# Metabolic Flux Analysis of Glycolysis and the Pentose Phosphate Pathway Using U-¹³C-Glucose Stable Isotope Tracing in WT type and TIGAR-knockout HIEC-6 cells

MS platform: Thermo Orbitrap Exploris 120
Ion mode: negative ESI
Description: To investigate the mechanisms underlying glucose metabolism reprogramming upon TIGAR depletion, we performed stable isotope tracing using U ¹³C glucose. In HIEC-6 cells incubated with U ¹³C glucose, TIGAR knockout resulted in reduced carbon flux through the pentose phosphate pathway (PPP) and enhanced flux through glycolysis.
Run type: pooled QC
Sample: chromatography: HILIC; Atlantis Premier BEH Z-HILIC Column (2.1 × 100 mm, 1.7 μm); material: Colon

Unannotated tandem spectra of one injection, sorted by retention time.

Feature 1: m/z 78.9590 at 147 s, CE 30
[57.968, 14]; [78.959, 100]

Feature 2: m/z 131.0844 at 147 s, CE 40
[131.058, 1]; [131.064, 1]; [131.071, 1]; [131.091, 100]; [131.131, 1]

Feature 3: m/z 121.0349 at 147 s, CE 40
[61.988, 13]; [65.015, 13]; [66.010, 16]; [93.010, 13]; [93.021, 20]; [94.018, 21]; [94.024, 41]; [121.036, 100]

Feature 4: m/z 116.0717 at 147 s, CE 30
[99.926, 100]; [116.072, 38]

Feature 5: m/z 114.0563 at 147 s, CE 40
[97.932, 60]; [114.056, 100]

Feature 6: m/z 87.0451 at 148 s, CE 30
[57.449, 34]; [60.461, 31]; [79.474, 34]; [87.045, 100]

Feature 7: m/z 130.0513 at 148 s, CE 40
[130.055, 1]; [130.062, 1]; [130.087, 100]; [130.113, 1]; [130.127, 1]

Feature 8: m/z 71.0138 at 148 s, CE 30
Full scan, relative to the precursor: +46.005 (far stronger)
[71.014, 100]; [71.471, 21]

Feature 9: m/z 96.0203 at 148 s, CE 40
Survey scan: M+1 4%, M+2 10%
[57.934, 2]; [68.831, 2]; [70.940, 2]; [96.020, 100]

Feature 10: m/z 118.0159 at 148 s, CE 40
[61.988, 13]; [66.010, 8]; [74.025, 9]; [90.010, 32]; [100.926, 96]; [101.924, 5]; [118.016, 100]

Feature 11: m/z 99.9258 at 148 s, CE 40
[58.657, 2]; [99.926, 100]

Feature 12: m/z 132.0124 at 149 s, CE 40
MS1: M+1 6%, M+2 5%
[67.075, 5]; [86.968, 5]; [127.072, 5]; [132.013, 100]

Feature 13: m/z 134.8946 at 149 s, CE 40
[66.010, 4]; [93.021, 2]; [99.926, 4]; [108.032, 2]; [134.895, 100]

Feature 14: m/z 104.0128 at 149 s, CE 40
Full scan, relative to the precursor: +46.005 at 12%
[52.595, 4]; [62.925, 5]; [79.655, 5]; [85.178, 5]; [104.013, 100]

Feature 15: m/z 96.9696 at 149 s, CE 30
[78.959, 100]; [96.970, 63]

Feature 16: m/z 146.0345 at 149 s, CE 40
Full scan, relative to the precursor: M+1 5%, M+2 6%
[52.947, 5]; [59.015, 6]; [61.988, 81]; [66.010, 100]; [92.013, 16]; [118.016, 31]; [118.027, 5]; [119.024, 20]; [146.037, 64]

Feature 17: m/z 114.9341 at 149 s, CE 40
[71.050, 3]; [71.895, 2]; [84.939, 6]; [86.955, 3]; [88.991, 2]; [97.931, 20]; [99.926, 10]; [114.934, 100]

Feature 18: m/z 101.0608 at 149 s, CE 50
[83.931, 51]; [101.061, 100]

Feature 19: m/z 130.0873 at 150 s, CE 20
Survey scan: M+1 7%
[130.055, 1]; [130.062, 1]; [130.087, 100]; [130.113, 1]; [130.127, 1]

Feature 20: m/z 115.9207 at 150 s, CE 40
[99.926, 25]; [115.921, 100]

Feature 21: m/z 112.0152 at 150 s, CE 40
[64.957, 7]; [68.002, 19]; [112.015, 100]

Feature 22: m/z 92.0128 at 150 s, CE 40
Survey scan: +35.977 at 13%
[65.015, 100]; [66.010, 85]

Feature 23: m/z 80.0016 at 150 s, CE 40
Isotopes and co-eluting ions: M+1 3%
[79.957, 22]; [80.002, 100]

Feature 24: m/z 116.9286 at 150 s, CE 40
[61.988, 15]; [66.010, 8]; [74.025, 7]; [90.010, 43]; [100.926, 100]

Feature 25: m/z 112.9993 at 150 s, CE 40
[57.015, 4]; [68.996, 100]; [113.000, 25]

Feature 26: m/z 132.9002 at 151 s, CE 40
[66.010, 7]; [78.946, 3]; [100.934, 6]; [115.921, 10]; [132.900, 100]

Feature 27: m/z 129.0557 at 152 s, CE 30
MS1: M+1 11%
[61.898, 26]; [129.056, 100]

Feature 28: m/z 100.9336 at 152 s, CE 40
[95.132, 4]; [100.934, 100]

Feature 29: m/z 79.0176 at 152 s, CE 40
[58.848, 9]; [62.733, 12]; [79.018, 100]

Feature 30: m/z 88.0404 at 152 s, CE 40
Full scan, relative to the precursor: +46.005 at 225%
[66.846, 8]; [69.275, 8]; [70.950, 9]; [86.121, 8]; [88.040, 100]

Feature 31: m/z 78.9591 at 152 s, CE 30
[60.573, 19]; [64.768, 20]; [78.959, 100]

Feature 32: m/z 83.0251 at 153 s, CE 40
[73.258, 8]; [83.025, 100]

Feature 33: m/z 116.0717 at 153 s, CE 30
[99.926, 74]; [116.072, 100]

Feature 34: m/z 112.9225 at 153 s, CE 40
[68.996, 100]; [112.922, 10]

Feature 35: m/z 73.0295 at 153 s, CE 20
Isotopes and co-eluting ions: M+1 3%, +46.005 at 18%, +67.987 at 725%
[56.945, 100]

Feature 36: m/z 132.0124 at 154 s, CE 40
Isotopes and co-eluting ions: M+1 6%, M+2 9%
[65.426, 7]; [132.012, 100]

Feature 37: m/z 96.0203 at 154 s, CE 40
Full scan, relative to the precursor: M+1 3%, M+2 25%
[56.577, 2]; [69.009, 2]; [96.020, 100]

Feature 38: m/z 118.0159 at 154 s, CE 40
[61.988, 11]; [64.006, 4]; [66.010, 8]; [74.025, 7]; [90.010, 30]; [100.926, 48]; [118.016, 100]

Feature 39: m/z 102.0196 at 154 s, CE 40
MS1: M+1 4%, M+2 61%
[76.094, 78]; [102.020, 100]

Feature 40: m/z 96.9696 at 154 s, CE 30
[55.944, 17]; [78.959, 100]; [96.970, 75]

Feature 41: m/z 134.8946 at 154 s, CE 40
[65.015, 2]; [66.010, 34]; [92.026, 3]; [93.021, 19]; [99.926, 4]; [107.038, 2]; [107.050, 2]; [108.032, 21]; [128.097, 2]; [134.895, 100]

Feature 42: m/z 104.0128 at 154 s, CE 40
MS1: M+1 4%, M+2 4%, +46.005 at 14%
[61.598, 5]; [87.512, 5]; [92.055, 5]; [104.013, 100]

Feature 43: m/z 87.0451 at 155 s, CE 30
[84.764, 55]; [87.045, 100]

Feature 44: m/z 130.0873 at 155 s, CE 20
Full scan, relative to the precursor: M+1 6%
[130.054, 1]; [130.062, 1]; [130.087, 100]; [130.108, 1]; [130.113, 1]; [130.127, 1]

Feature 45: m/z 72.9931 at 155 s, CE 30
[52.102, 31]; [52.726, 36]; [59.925, 29]; [65.972, 32]; [72.993, 100]

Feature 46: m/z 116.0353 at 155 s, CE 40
[99.926, 100]; [116.035, 15]

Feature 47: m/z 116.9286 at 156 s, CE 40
[61.988, 9]; [74.025, 11]; [90.010, 22]; [100.926, 100]

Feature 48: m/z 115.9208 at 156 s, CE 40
[94.127, 4]; [99.926, 36]; [115.921, 100]

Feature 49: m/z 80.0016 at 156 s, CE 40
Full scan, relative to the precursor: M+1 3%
[50.721, 3]; [76.283, 2]; [80.002, 100]

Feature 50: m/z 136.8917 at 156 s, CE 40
[54.000, 1]; [93.034, 1]; [93.046, 1]; [99.926, 3]; [136.892, 100]

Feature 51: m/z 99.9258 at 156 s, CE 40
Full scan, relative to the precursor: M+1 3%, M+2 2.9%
[51.867, 5]; [63.854, 5]; [65.182, 4]; [65.811, 4]; [99.926, 100]
